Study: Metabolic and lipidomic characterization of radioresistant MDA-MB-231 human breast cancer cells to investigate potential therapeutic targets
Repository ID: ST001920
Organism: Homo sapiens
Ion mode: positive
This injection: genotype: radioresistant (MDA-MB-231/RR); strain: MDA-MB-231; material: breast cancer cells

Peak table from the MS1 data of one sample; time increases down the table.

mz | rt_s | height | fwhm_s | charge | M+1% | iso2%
613.3 | 102 | 1.8e4 | 1 | - | - | -
617.0 | 102 | 1.8e4 | 1 | - | - | -
721.4 | 102 | 1.8e4 | 1 | - | - | -
562.9 | 102 | 1.8e4 | 1 | - | - | -
835.8 | 102 | 1.7e4 | 1 | - | - | -
578.4 | 102 | 1.7e4 | 1 | - | - | -
704.6 | 102 | 1.7e4 | 2 | - | - | -
762.3 | 102 | 1.7e4 | 1 | - | - | -
797.9 | 102 | 1.7e4 | 1 | - | - | -
775.3 | 102 | 1.7e4 | 1 | - | - | -
609.2 | 102 | 1.7e4 | 1 | 1 | 42 | -
797.2 | 102 | 1.7e4 | 2 | - | - | -
592.8 | 102 | 1.7e4 | 2 | - | - | -
632.7 | 102 | 1.7e4 | 1 | - | - | -
629.3 | 102 | 1.7e4 | 2 | - | - | -
611.9 | 102 | 1.7e4 | 1 | 1 | 61 | -
614.6 | 102 | 1.6e4 | 1 | - | - | -
624.6 | 102 | 1.6e4 | 1 | - | - | -
504.6 | 102 | 1.6e4 | 1 | - | - | -
775.8 | 102 | 1.6e4 | 1 | 1 | 79 | -
585.0 | 102 | 2.5e4 | 1 | 1 | 55 | -
761.4 | 102 | 2.3e4 | 2 | 1 | 65 | -
507.3 | 102 | 2.0e4 | 1 | - | - | -
800.4 | 102 | 1.9e4 | 1 | - | - | -
563.1 | 102 | 1.8e4 | 2 | 1 | 53 | -
805.1 | 104 | 3.6e4 | 2 | - | - | -
789.2 | 104 | 3.5e4 | 2 | - | - | -
805.9 | 104 | 3.3e4 | 1 | - | - | -
790.6 | 104 | 3.3e4 | 1 | - | - | -
806.3 | 104 | 3.2e4 | 1 | 1 | 81 | -
790.4 | 104 | 3.2e4 | 1 | - | - | -
763.3 | 104 | 3.1e4 | 1 | - | - | -
762.7 | 104 | 3.1e4 | 2 | - | - | -
791.1 | 104 | 3.0e4 | 1 | 1 | 70 | -
763.6 | 104 | 3.0e4 | 1 | - | - | -
791.5 | 104 | 2.8e4 | 1 | 1 | 73 | -
762.4 | 104 | 2.7e4 | 2 | - | - | -
806.6 | 104 | 2.6e4 | 1 | - | - | -
762.1 | 104 | 2.4e4 | 1 | - | - | -
821.4 | 104 | 2.3e4 | 1 | 1 | 78 | -
822.1 | 104 | 2.1e4 | 1 | 1 | 71 | -
820.7 | 104 | 2.0e4 | 2 | - | - | -
792.9 | 104 | 1.9e4 | 1 | 1 | 67 | -
823.0 | 104 | 1.7e4 | 2 | 1 | 72 | -
788.8 | 104 | 3.2e4 | 2 | - | - | -
1009.9 | 104 | 2.0e4 | 2 | - | - | -
785.5 | 104 | 1.8e4 | 2 | - | - | -
592.6 | 104 | 1.7e4 | 2 | 1 | 47 | -
835.1 | 104 | 1.7e4 | 2 | - | - | -
760.0 | 104 | 1.6e4 | 1 | - | - | -
784.8 | 104 | 2.5e4 | 2 | 1 | 76 | -
817.3 | 104 | 2.4e4 | 2 | - | - | -
532.1 | 104 | 2.3e4 | 2 | - | - | -
585.0 | 104 | 2.2e4 | 1 | 1 | 32 | -
814.9 | 104 | 1.7e4 | 2 | - | - | -
801.2 | 104 | 3.6e4 | 1 | - | - | -
802.1 | 104 | 3.6e4 | 2 | - | - | -
800.5 | 104 | 3.5e4 | 1 | 1 | 79 | -
785.9 | 104 | 3.1e4 | 1 | - | - | -
1009.3 | 104 | 3.0e4 | 2 | - | - | -
804.6 | 104 | 3.0e4 | 2 | - | - | -
563.1 | 104 | 2.6e4 | 2 | 1 | 53 | -
563.3 | 104 | 2.6e4 | 2 | 1 | 53 | -
782.5 | 104 | 2.3e4 | 1 | - | - | -
784.5 | 104 | 2.2e4 | 1 | - | - | -
816.6 | 104 | 2.1e4 | 3 | - | - | -
808.6 | 104 | 2.1e4 | 2 | - | - | -
985.1 | 104 | 2.1e4 | 2 | - | - | -
758.2 | 104 | 2.1e4 | 0 | - | - | -
785.2 | 104 | 2.1e4 | 1 | - | - | -
783.5 | 104 | 2.0e4 | 2 | - | - | -
733.5 | 104 | 1.9e4 | 1 | - | - | -
815.7 | 104 | 1.8e4 | 1 | - | - | -
734.4 | 104 | 1.8e4 | 1 | 1 | 51 | -
578.2 | 104 | 1.8e4 | 2 | - | - | -
1036.8 | 104 | 1.8e4 | 1 | 1 | 59 | -
1035.4 | 104 | 1.7e4 | 2 | - | - | -
532.3 | 104 | 1.7e4 | 1 | - | - | -
774.4 | 104 | 1.6e4 | 1 | 1 | 78 | -
578.5 | 105 | 1.9e4 | 2 | - | - | -
610.8 | 105 | 1.7e4 | 1 | 1 | 63 | -
804.1 | 105 | 3.5e4 | 2 | - | - | -
732.5 | 105 | 3.4e4 | 1 | - | - | -
758.6 | 105 | 3.3e4 | 2 | - | - | -
761.8 | 105 | 3.2e4 | 2 | - | - | -
1009.6 | 105 | 2.9e4 | 1 | - | - | -
1009.0 | 105 | 2.8e4 | 2 | - | - | -
817.0 | 105 | 2.5e4 | 1 | - | - | -
820.3 | 105 | 2.4e4 | 2 | 1 | 41 | -
785.0 | 105 | 2.3e4 | 1 | - | - | -
759.1 | 105 | 2.3e4 | 2 | - | - | -
985.5 | 105 | 2.3e4 | 1 | - | - | -
818.0 | 105 | 2.2e4 | 2 | - | - | -
746.6 | 105 | 2.2e4 | 3 | - | - | -
800.1 | 105 | 2.0e4 | 1 | - | - | -
578.8 | 105 | 2.0e4 | 1 | - | - | -
734.7 | 105 | 2.0e4 | 2 | - | - | -
824.8 | 105 | 1.9e4 | 1 | 1 | 59 | -
579.1 | 105 | 1.9e4 | 3 | - | - | -
815.2 | 105 | 1.9e4 | 2 | - | - | -
594.5 | 105 | 1.7e4 | 2 | - | - | -
811.6 | 105 | 1.6e4 | 1 | 1 | 67 | -
595.0 | 105 | 2.4e4 | 2 | - | - | -
895.5 | 105 | 1.7e4 | 2 | - | - | -
820.0 | 106 | 2.8e4 | 1 | 1 | 59 | -
584.8 | 106 | 2.4e4 | 1 | - | - | -
1036.3 | 106 | 2.3e4 | 1 | 1 | 80 | -
985.1 | 106 | 2.1e4 | 2 | 1 | 70 | -
1037.0 | 106 | 2.1e4 | 1 | - | - | -
746.4 | 106 | 1.9e4 | 1 | 1 | 72 | -
1035.3 | 106 | 1.9e4 | 2 | 1 | 85 | -
816.2 | 106 | 1.9e4 | 4 | - | - | -
1033.3 | 106 | 1.9e4 | 2 | 1 | 80 | -
504.6 | 106 | 1.9e4 | 1 | - | - | -
594.0 | 106 | 1.9e4 | 1 | - | - | -
775.4 | 106 | 1.8e4 | 1 | 1 | 47 | -
586.2 | 106 | 1.7e4 | 1 | - | - | -
814.9 | 106 | 1.7e4 | 1 | - | - | -
986.6 | 106 | 1.6e4 | 1 | - | - | -
774.5 | 106 | 1.6e4 | 2 | - | - | -
802.0 | 106 | 3.5e4 | 1 | - | - | -
611.2 | 106 | 3.1e4 | 1 | - | - | -
789.3 | 106 | 3.0e4 | 2 | - | - | -
585.2 | 106 | 2.7e4 | 3 | - | - | -
532.3 | 106 | 2.6e4 | 2 | - | - | -
578.8 | 106 | 2.4e4 | 2 | - | - | -
608.8 | 106 | 2.3e4 | 1 | 1 | 49 | -
759.3 | 106 | 2.3e4 | 3 | - | - | -
784.6 | 106 | 2.3e4 | 2 | - | - | -
595.4 | 106 | 2.2e4 | 1 | 1 | 46 | -
896.7 | 106 | 2.1e4 | 1 | - | - | -
817.9 | 106 | 2.1e4 | 2 | - | - | -
594.7 | 106 | 2.1e4 | 3 | 1 | 56 | -
610.9 | 106 | 2.1e4 | 2 | - | - | -
610.1 | 106 | 2.1e4 | 1 | 1 | 45 | -
817.2 | 106 | 2.0e4 | 1 | - | - | -
576.9 | 106 | 2.0e4 | 1 | 1 | 51 | -
816.9 | 106 | 1.9e4 | 1 | - | - | -
817.6 | 106 | 1.9e4 | 1 | - | - | -
808.6 | 106 | 1.9e4 | 1 | 1 | 50 | -
563.4 | 106 | 1.8e4 | 3 | 1 | 54 | -
759.6 | 106 | 1.8e4 | 1 | - | - | -
734.5 | 106 | 1.7e4 | 1 | - | - | -
834.1 | 106 | 1.7e4 | 3 | - | - | -
896.3 | 106 | 1.7e4 | 2 | - | - | -
785.0 | 106 | 2.2e4 | 1 | - | - | -
783.7 | 106 | 1.7e4 | 4 | - | - | -
802.1 | 107 | 3.4e4 | 1 | - | - | -
1010.2 | 107 | 3.0e4 | 2 | - | - | -
610.7 | 107 | 2.8e4 | 1 | - | - | -
985.4 | 107 | 2.7e4 | 1 | - | - | -
819.5 | 107 | 2.4e4 | 2 | - | - | -
784.8 | 107 | 2.3e4 | 1 | - | - | -
1035.7 | 107 | 2.2e4 | 2 | - | - | -
1042.6 | 107 | 1.8e4 | 1 | - | - | -
800.0 | 107 | 1.7e4 | 2 | - | - | -
789.8 | 107 | 1.7e4 | 2 | - | - | -
823.1 | 107 | 1.7e4 | 2 | - | - | -
797.6 | 107 | 1.6e4 | 1 | - | - | -
1033.0 | 107 | 1.6e4 | 2 | - | - | -
790.4 | 107 | 1.6e4 | 2 | - | - | -
761.5 | 107 | 3.3e4 | 1 | - | - | -
532.1 | 107 | 2.2e4 | 0 | - | - | -
758.4 | 107 | 2.1e4 | 2 | - | - | -
733.4 | 107 | 2.1e4 | 1 | - | - | -
785.6 | 107 | 2.0e4 | 0 | - | - | -
595.1 | 107 | 1.7e4 | 1 | - | - | -
782.7 | 107 | 2.5e4 | 2 | - | - | -
585.2 | 107 | 2.3e4 | 1 | 1 | 37 | -
563.1 | 107 | 2.0e4 | 2 | - | - | -
759.9 | 107 | 1.7e4 | 1 | - | - | -
789.6 | 108 | 2.5e4 | 1 | - | - | -
805.5 | 108 | 2.2e4 | 1 | 1 | 51 | -
732.5 | 108 | 3.5e4 | 1 | - | - | -
532.1 | 108 | 2.7e4 | 1 | - | - | -
508.6 | 108 | 2.6e4 | 6 | 1 | 42 | -
985.5 | 108 | 2.1e4 | 1 | - | - | -
762.2 | 108 | 2.0e4 | 1 | - | - | -
817.4 | 108 | 2.0e4 | 1 | - | - | -
895.7 | 108 | 2.0e4 | 1 | - | - | -
746.3 | 108 | 1.7e4 | 1 | - | - | -
508.1 | 109 | 1.8e4 | 3 | - | - | -
618.4 | 111 | 2.7e4 | 3 | - | - | -
615.6 | 111 | 2.6e4 | 3 | - | - | -
616.1 | 111 | 2.6e4 | 4 | - | - | -
616.9 | 111 | 2.5e4 | 5 | - | - | -
618.1 | 111 | 2.5e4 | 3 | - | - | -
616.6 | 111 | 2.5e4 | 4 | - | - | -
618.9 | 111 | 2.4e4 | 3 | - | - | -
614.2 | 111 | 2.3e4 | 4 | - | - | -
615.0 | 111 | 2.3e4 | 10 | - | - | -
613.8 | 111 | 2.2e4 | 3 | - | - | -
614.6 | 111 | 2.2e4 | 6 | - | - | -
619.3 | 111 | 2.2e4 | 3 | - | - | -
612.8 | 111 | 2.1e4 | 3 | - | - | -
633.9 | 111 | 1.8e4 | 3 | - | - | -
634.3 | 111 | 1.8e4 | 4 | - | - | -
632.8 | 111 | 1.8e4 | 6 | - | - | -
634.9 | 111 | 1.8e4 | 3 | - | - | -
632.7 | 111 | 1.7e4 | 3 | - | - | -
630.3 | 111 | 1.7e4 | 6 | - | - | -
631.2 | 111 | 1.7e4 | 3 | - | - | -
629.0 | 111 | 1.7e4 | 8 | - | - | -
630.7 | 111 | 1.7e4 | 3 | - | - | -
601.6 | 111 | 1.7e4 | 3 | - | - | -
629.4 | 111 | 1.7e4 | 4 | - | - | -
597.2 | 111 | 1.7e4 | 3 | - | - | -
628.5 | 111 | 1.6e4 | 9 | - | - | -
630.9 | 111 | 1.6e4 | 4 | - | - | -
1013.9 | 111 | 3.1e4 | 3 | 1 | 29 | -
627.3 | 111 | 1.9e4 | 3 | - | - | -
642.8 | 111 | 1.6e4 | 3 | - | - | -
733.5 | 111 | 2.3e4 | 3 | - | - | -
774.5 | 111 | 2.0e4 | 2 | - | - | -
703.3 | 111 | 2.0e4 | 4 | - | - | -
612.3 | 111 | 1.9e4 | 3 | - | - | -
832.9 | 111 | 1.9e4 | 3 | - | - | -
796.2 | 111 | 1.7e4 | 3 | - | - | -
586.2 | 111 | 1.7e4 | 5 | - | - | -
831.9 | 111 | 1.7e4 | 5 | - | - | -
735.4 | 111 | 1.6e4 | 5 | - | - | -
564.2 | 111 | 2.1e4 | 2 | - | - | -
1008.3 | 111 | 1.8e4 | 1 | - | - | -
824.5 | 111 | 1.8e4 | 10 | - | - | -
607.9 | 111 | 1.7e4 | 3 | - | - | -
774.3 | 111 | 1.7e4 | 4 | - | - | -
824.5 | 111 | 1.6e4 | 3 | - | - | -
608.8 | 111 | 2.8e4 | 7 | - | - | -
774.8 | 111 | 2.2e4 | 3 | - | - | -
684.1 | 111 | 2.1e4 | 3 | - | - | -
576.6 | 111 | 2.1e4 | 2 | - | - | -
626.9 | 111 | 2.0e4 | 5 | - | - | -
734.8 | 111 | 2.0e4 | 2 | - | - | -
577.8 | 111 | 2.0e4 | 2 | - | - | -
782.3 | 111 | 1.9e4 | 2 | - | - | -
608.1 | 111 | 1.9e4 | 4 | - | - | -
626.7 | 111 | 1.8e4 | 1 | - | - | -
718.3 | 111 | 1.7e4 | 2 | 1 | 72 | -
591.9 | 111 | 1.7e4 | 6 | - | - | -
703.9 | 111 | 1.6e4 | 1 | 1 | 64 | -
785.8 | 111 | 3.1e4 | 2 | - | - | -
578.6 | 111 | 3.0e4 | 1 | 1 | 51 | -
746.4 | 111 | 2.5e4 | 6 | - | - | -
810.5 | 111 | 1.9e4 | 5 | - | - | -
685.0 | 111 | 1.7e4 | 4 | - | - | -
833.5 | 111 | 1.6e4 | 5 | - | - | -
818.2 | 112 | 3.3e4 | 2 | - | - | -
758.4 | 112 | 3.3e4 | 8 | - | - | -
590.8 | 112 | 2.2e4 | 4 | - | - | -
759.8 | 112 | 2.1e4 | 4 | - | - | -
576.0 | 112 | 2.0e4 | 2 | - | - | -
580.5 | 112 | 1.8e4 | 1 | - | - | -
704.4 | 112 | 1.8e4 | 6 | - | - | -
594.6 | 112 | 3.3e4 | 6 | - | - | -
585.1 | 112 | 2.9e4 | 2 | - | - | -
817.4 | 112 | 2.4e4 | 6 | - | - | -
1014.0 | 112 | 2.3e4 | 1 | - | - | -
1014.3 | 112 | 2.2e4 | 1 | - | - | -
798.6 | 112 | 2.1e4 | 5 | - | - | -
522.7 | 112 | 2.0e4 | 3 | - | - | -
562.8 | 112 | 2.3e4 | 1 | - | - | -
985.2 | 112 | 2.2e4 | 5 | - | - | -
822.8 | 112 | 1.9e4 | 8 | - | - | -
606.8 | 112 | 1.7e4 | 9 | - | - | -
763.4 | 112 | 1.7e4 | 4 | - | - | -
624.7 | 112 | 1.7e4 | 5 | - | - | -
565.3 | 112 | 1.7e4 | 8 | - | - | -
504.5 | 112 | 1.7e4 | 1 | - | - | -
599.2 | 112 | 1.7e4 | 5 | - | - | -
804.6 | 112 | 2.8e4 | 4 | - | - | -
790.5 | 112 | 2.3e4 | 4 | - | - | -
834.9 | 112 | 1.9e4 | 5 | - | - | -
622.9 | 112 | 1.8e4 | 8 | - | - | -
820.0 | 112 | 3.4e4 | 6 | - | - | -
800.1 | 112 | 3.2e4 | 2 | - | - | -
784.5 | 112 | 3.0e4 | 7 | - | - | -
594.2 | 112 | 2.5e4 | 4 | - | - | -
1008.9 | 112 | 2.4e4 | 3 | 1 | 83 | -
773.3 | 112 | 2.3e4 | 2 | - | - | -
1008.7 | 112 | 2.0e4 | 4 | 1 | 97 | -
595.4 | 112 | 2.0e4 | 4 | - | - | -
773.6 | 112 | 1.8e4 | 1 | - | - | -
834.6 | 112 | 1.8e4 | 5 | 1 | 79 | -
745.6 | 112 | 1.7e4 | 3 | - | - | -
763.0 | 112 | 2.4e4 | 1 | - | - | -
764.4 | 112 | 1.6e4 | 2 | - | - | -
576.7 | 112 | 2.4e4 | 1 | - | - | -
593.7 | 112 | 2.2e4 | 9 | - | - | -
609.9 | 112 | 2.2e4 | 5 | - | - | -
703.3 | 112 | 2.1e4 | 2 | - | - | -
772.8 | 112 | 1.9e4 | 4 | - | - | -
808.3 | 112 | 1.8e4 | 5 | - | - | -
748.5 | 112 | 1.7e4 | 4 | - | - | -
686.3 | 112 | 1.7e4 | 4 | - | - | -
642.0 | 112 | 1.6e4 | 4 | - | - | -
611.9 | 112 | 2.1e4 | 3 | - | - | -
683.8 | 112 | 1.9e4 | 4 | 1 | 58 | -
792.4 | 112 | 1.7e4 | 7 | - | - | -
811.7 | 112 | 1.7e4 | 4 | - | - | -
595.0 | 113 | 3.2e4 | 2 | - | - | -
578.2 | 113 | 2.8e4 | 4 | - | - | -
608.3 | 113 | 2.3e4 | 5 | - | - | -
584.6 | 113 | 1.8e4 | 2 | - | - | -
607.6 | 113 | 1.8e4 | 3 | - | - | -
796.1 | 113 | 1.7e4 | 2 | - | - | -
1039.6 | 113 | 1.6e4 | 2 | - | - | -
758.1 | 113 | 2.9e4 | 7 | - | - | -
610.0 | 113 | 2.9e4 | 11 | - | - | -
1014.2 | 113 | 2.1e4 | 4 | 1 | 71 | -
592.1 | 113 | 2.0e4 | 10 | - | - | -
759.6 | 113 | 2.0e4 | 1 | - | - | -
1034.3 | 113 | 1.9e4 | 2 | - | - | -
598.9 | 113 | 1.8e4 | 9 | - | - | -
504.6 | 113 | 1.8e4 | 4 | - | - | -
762.4 | 113 | 3.1e4 | 4 | - | - | -
785.3 | 113 | 2.7e4 | 3 | - | - | -
768.4 | 113 | 2.3e4 | 3 | 1 | 57 | -
796.7 | 113 | 2.5e4 | 5 | 1 | 79 | -
823.2 | 113 | 2.0e4 | 7 | - | - | -
798.9 | 113 | 1.9e4 | 4 | - | - | -
816.5 | 113 | 1.9e4 | 6 | - | - | -
772.5 | 113 | 1.7e4 | 5 | - | - | -
795.7 | 113 | 1.7e4 | 6 | - | - | -
480.8 | 113 | 1.6e4 | 2 | - | - | -
1015.0 | 113 | 1.6e4 | 8 | - | - | -
1009.1 | 113 | 2.9e4 | 6 | - | - | -
896.0 | 113 | 2.7e4 | 2 | - | - | -
585.1 | 113 | 2.6e4 | 6 | - | - | -
720.6 | 113 | 2.4e4 | 1 | - | - | -
833.3 | 113 | 1.9e4 | 7 | - | - | -
610.4 | 113 | 3.3e4 | 6 | - | - | -
984.9 | 113 | 2.0e4 | 7 | - | - | -
834.0 | 114 | 2.4e4 | 3 | - | - | -
782.5 | 114 | 2.2e4 | 8 | 1 | 79 | -
612.9 | 114 | 2.1e4 | 6 | - | - | -
791.3 | 114 | 2.0e4 | 3 | - | - | -
578.6 | 114 | 3.2e4 | 5 | - | - | -
817.1 | 114 | 2.8e4 | 4 | - | - | -
563.6 | 114 | 2.5e4 | 1 | - | - | -
703.5 | 114 | 2.4e4 | 10 | - | - | -
808.9 | 114 | 2.2e4 | 6 | 1 | 62 | -
986.2 | 114 | 1.7e4 | 6 | - | - | -
733.9 | 114 | 2.3e4 | 2 | - | - | -
820.7 | 114 | 2.3e4 | 6 | - | - | -
772.9 | 114 | 1.8e4 | 5 | - | - | -
784.1 | 114 | 1.8e4 | 5 | - | - | -
586.0 | 114 | 1.6e4 | 9 | - | - | -
805.2 | 114 | 2.4e4 | 5 | 1 | 54 | -
706.5 | 114 | 2.3e4 | 4 | - | - | -
1168.2 | 114 | 1.7e4 | 6 | - | - | -
792.2 | 114 | 1.6e4 | 3 | - | - | -
1009.4 | 114 | 3.3e4 | 4 | - | - | -
985.6 | 114 | 2.3e4 | 2 | - | - | -
631.3 | 114 | 1.8e4 | 3 | - | - | -
523.0 | 114 | 1.7e4 | 4 | - | - | -
624.1 | 114 | 1.6e4 | 4 | - | - | -
718.4 | 114 | 1.8e4 | 4 | - | - | -
830.4 | 114 | 1.8e4 | 1 | - | - | -
746.5 | 114 | 2.6e4 | 4 | 1 | 65 | -
775.0 | 114 | 2.2e4 | 3 | - | - | -
1035.6 | 114 | 1.9e4 | 4 | - | - | -
791.1 | 114 | 1.7e4 | 7 | - | - | -
752.4 | 114 | 1.7e4 | 2 | - | - | -
626.6 | 114 | 1.7e4 | 2 | - | - | -
789.5 | 114 | 3.2e4 | 1 | - | - | -
611.5 | 114 | 2.6e4 | 3 | - | - | -
768.4 | 114 | 2.6e4 | 4 | - | - | -
896.9 | 114 | 1.9e4 | 4 | - | - | -
783.2 | 114 | 1.8e4 | 8 | - | - | -
671.1 | 114 | 1.6e4 | 4 | - | - | -
684.1 | 115 | 1.8e4 | 8 | - | - | -
508.6 | 115 | 2.7e4 | 6 | 1 | 34 | -
1036.4 | 115 | 2.2e4 | 3 | - | - | -
595.5 | 115 | 2.1e4 | 6 | - | - | -
831.1 | 115 | 1.6e4 | 7 | - | - | -
611.1 | 115 | 3.1e4 | 6 | - | - | -
744.4 | 115 | 1.8e4 | 7 | - | - | -
1035.4 | 115 | 1.6e4 | 1 | - | - | -
814.6 | 115 | 2.6e4 | 8 | - | - | -
562.9 | 115 | 2.4e4 | 2 | - | - | -
577.2 | 115 | 2.2e4 | 5 | - | - | -
564.2 | 115 | 2.0e4 | 7 | - | - | -
718.7 | 115 | 1.9e4 | 5 | - | - | -
703.1 | 115 | 1.9e4 | 2 | 1 | 62 | -
564.9 | 115 | 1.7e4 | 1 | - | - | -
576.8 | 115 | 2.8e4 | 6 | - | - | -
1040.8 | 115 | 2.0e4 | 1 | 1 | 63 | -
774.3 | 115 | 2.0e4 | 6 | - | - | -
818.2 | 115 | 2.7e4 | 3 | - | - | -
593.4 | 115 | 1.9e4 | 7 | - | - | -
832.3 | 115 | 1.8e4 | 1 | - | - | -
734.2 | 116 | 2.0e4 | 6 | 1 | 72 | -
537.2 | 116 | 1.9e4 | 6 | - | - | -
591.0 | 116 | 1.9e4 | 5 | - | - | -
822.4 | 116 | 1.6e4 | 5 | - | - | -
734.5 | 116 | 2.6e4 | 9 | 1 | 59 | -
750.3 | 116 | 1.6e4 | 2 | - | - | -
720.5 | 116 | 3.5e4 | 1 | - | - | -
785.6 | 116 | 2.4e4 | 1 | - | - | -
816.9 | 116 | 2.8e4 | 2 | - | - | -
